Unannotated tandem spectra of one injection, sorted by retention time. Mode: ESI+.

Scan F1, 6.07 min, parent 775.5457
#Peak m/z	I(rel)
162.9455	19
184.0719	21
419.2540	22
478.3251	99
522.5018	15
522.5299	59
523.5379	39
526.3254	13
550.3299	122
551.3234	34
610.9348	14
623.4937	19
623.5172	13
624.4860	38
624.5077	11
646.9280	59
647.4277	49
654.4495	26
684.4637	71
708.4439	27
712.2784	31
745.5233	20
745.5367	12
748.5551	14
755.2485	14
772.5764	12
773.9332	12
775.5536	1000

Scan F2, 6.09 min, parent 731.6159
#Peak m/z	I(rel)
125.0008	28
184.0734	1000
185.0762	290
186.0778	119
713.5943	35
729.2637	29

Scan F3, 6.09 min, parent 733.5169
#Peak m/z	I(rel)
124.9999	27
184.0732	1000
185.0759	166

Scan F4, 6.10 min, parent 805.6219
#Peak m/z	I(rel)
86.0999	13
184.0726	347
369.3541	10
622.4728	10
622.4978	14
623.4972	19
746.4752	42
769.4550	14
782.5796	24
783.5692	16
784.5738	19
786.6090	10
787.5969	33
803.0457	25
805.6185	1000

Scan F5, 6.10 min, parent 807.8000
#Peak m/z	I(rel)
86.0981	37
125.0006	98
184.0735	1000
184.9625	54
185.0760	399
496.3397	30
497.3415	34
624.5056	26
804.9772	226

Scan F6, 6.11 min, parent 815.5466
#Peak m/z	I(rel)
184.0734	152
806.5671	1000
807.5699	407

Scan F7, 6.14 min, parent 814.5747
#Peak m/z	I(rel)
184.0738	528
367.1915	78
478.3285	410
479.3333	253
526.3260	94
526.3488	97
527.3216	70
550.3244	242
551.2593	65
551.3399	69
624.4980	69
625.5150	54
627.5299	65
628.5363	120
629.5485	740
631.4980	52
673.5173	221
685.9292	50
686.4135	64
755.5003	69
756.5365	162
802.5848	49
805.5403	49
806.5624	1000
806.6029	94
807.5744	52
808.5820	47
811.9586	79

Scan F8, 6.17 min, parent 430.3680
#Peak m/z	I(rel)
136.0786	112
150.0978	34
164.0700	340
165.0976	48
166.0842	97
180.0997	50
206.1183	54
430.3686	1000

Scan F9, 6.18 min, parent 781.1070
#Peak m/z	I(rel)
124.9978	35
146.9831	23
184.0725	1000
185.0766	167
186.0784	66
496.3415	22
575.5044	59
597.4851	153
721.4761	157
758.5648	371
759.5679	653
760.5731	779
761.5735	450
762.5552	20
762.5816	94

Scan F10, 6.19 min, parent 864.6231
#Peak m/z	I(rel)
184.0754	164
522.5114	77
522.5315	399
540.5308	335
593.5909	49
608.3241	99
628.5232	353
804.5455	343
806.5594	1000
806.5814	209
806.6085	114
864.6243	907

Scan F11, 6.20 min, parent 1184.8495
#Peak m/z	I(rel)
184.0769	180
758.5474	349
758.5759	233
758.6060	95
759.5704	106
760.5645	127
767.5553	128
770.5690	224
782.5275	32
782.5641	1000
782.6101	242
783.5378	97
783.5723	264
783.6003	161
784.5752	291
792.5815	216
793.5848	357
794.5659	206
794.5951	54
795.5815	98
804.5439	763
804.5804	65
805.5394	480
806.5713	295
1184.8323	768

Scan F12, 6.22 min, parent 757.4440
#Peak m/z	I(rel)
124.9983	43
184.0734	1000

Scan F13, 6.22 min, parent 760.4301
#Peak m/z	I(rel)
86.0978	23
124.9999	46
184.0736	1000
185.0765	231
186.0775	60

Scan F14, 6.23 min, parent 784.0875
#Peak m/z	I(rel)
86.0977	21
124.9998	47
184.0733	1000
185.0763	186
781.0568	30

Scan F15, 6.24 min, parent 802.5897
#Peak m/z	I(rel)
184.0706	235
184.0830	29
802.6010	1000

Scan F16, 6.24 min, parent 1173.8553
#Peak m/z	I(rel)
184.0743	94
758.5695	434
759.5869	30
780.0859	30
780.5531	101
781.0303	20
781.5589	40
782.5684	1000
783.5766	521
794.6216	41
806.5598	90
806.5875	31
808.5748	51
809.6066	21
832.6173	42
1173.8672	56

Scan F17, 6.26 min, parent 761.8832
#Peak m/z	I(rel)
124.9991	37
184.0732	1000
185.0761	492
186.0774	371
187.0801	59
759.1378	62

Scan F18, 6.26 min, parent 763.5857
#Peak m/z	I(rel)
86.0965	6
125.0001	12
184.0733	135
185.0776	67
186.0763	106
187.0826	35
188.0866	14
498.3651	8
761.1606	23
763.5800	1000

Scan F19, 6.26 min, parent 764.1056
#Peak m/z	I(rel)
184.0725	200
185.0760	121
186.0757	226
187.0818	57
188.0750	27
188.0915	22
313.2720	21
385.2833	23
579.5350	297
623.5032	1000
764.0983	22

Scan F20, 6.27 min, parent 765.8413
#Peak m/z	I(rel)
579.5354	34
580.5330	291
623.5015	68
624.5036	1000

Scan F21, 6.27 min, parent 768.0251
#Peak m/z	I(rel)
184.0729	405
185.0763	39
758.5651	957
759.5688	1000
760.5724	187

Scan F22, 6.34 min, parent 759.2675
#Peak m/z	I(rel)
86.0975	25
124.9995	51
184.0728	1000
185.0758	43

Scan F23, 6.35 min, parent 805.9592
#Peak m/z	I(rel)
184.0726	706
185.0755	44
759.5656	21
784.5793	1000
785.5839	949

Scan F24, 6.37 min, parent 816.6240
#Peak m/z	I(rel)
184.0730	478
502.3381	25
503.3218	24
631.5540	60
675.5107	21
675.5281	27
758.5652	1000
806.5770	35
808.5553	26
808.5864	76

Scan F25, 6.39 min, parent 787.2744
#Peak m/z	I(rel)
125.0000	35
184.0735	1000
185.0765	263
186.0781	106
772.5857	51
784.0747	22
784.5886	47

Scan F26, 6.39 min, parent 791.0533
#Peak m/z	I(rel)
86.0978	21
125.0007	39
184.0732	1000
550.3293	39
605.5497	344
649.5153	212
788.0364	28
791.0536	21

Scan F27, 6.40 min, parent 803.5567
#Peak m/z	I(rel)
86.0959	6
184.0741	105
478.3354	42
478.3553	21
502.3313	121
504.3367	47
522.3154	15
528.3405	88
575.5120	23
601.5171	35
650.4211	33
662.4387	49
663.4452	25
763.4434	26
784.5729	81
785.5742	36
785.6130	45
786.5451	18
786.5613	9
786.5812	58
786.6161	9
787.6000	36
803.5577	1000

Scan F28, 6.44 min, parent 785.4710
#Peak m/z	I(rel)
86.0973	22
124.9998	47
184.0729	1000
185.0759	156
783.0574	42

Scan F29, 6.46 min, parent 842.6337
#Peak m/z	I(rel)
184.0718	143
784.5804	1000
842.6224	271

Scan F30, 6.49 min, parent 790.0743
#Peak m/z	I(rel)
184.0718	1000
185.0733	160
186.0786	212
187.0779	46
188.0860	54
603.5322	34
604.5172	93
605.5258	56
605.5468	341
605.5657	58
606.5010	45
649.5113	131
649.5276	93
713.5972	36
730.4604	37
730.5020	61
731.6087	336
735.5021	49
766.5611	151
772.5920	202
773.5661	55
773.6033	38
784.5599	144
784.5965	185
785.5857	147
786.6114	38
787.1360	89
790.0690	162

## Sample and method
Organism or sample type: Homo sapiens
Material: plasma
Time: visit 3
Clinical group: metabolic syndrome
Project: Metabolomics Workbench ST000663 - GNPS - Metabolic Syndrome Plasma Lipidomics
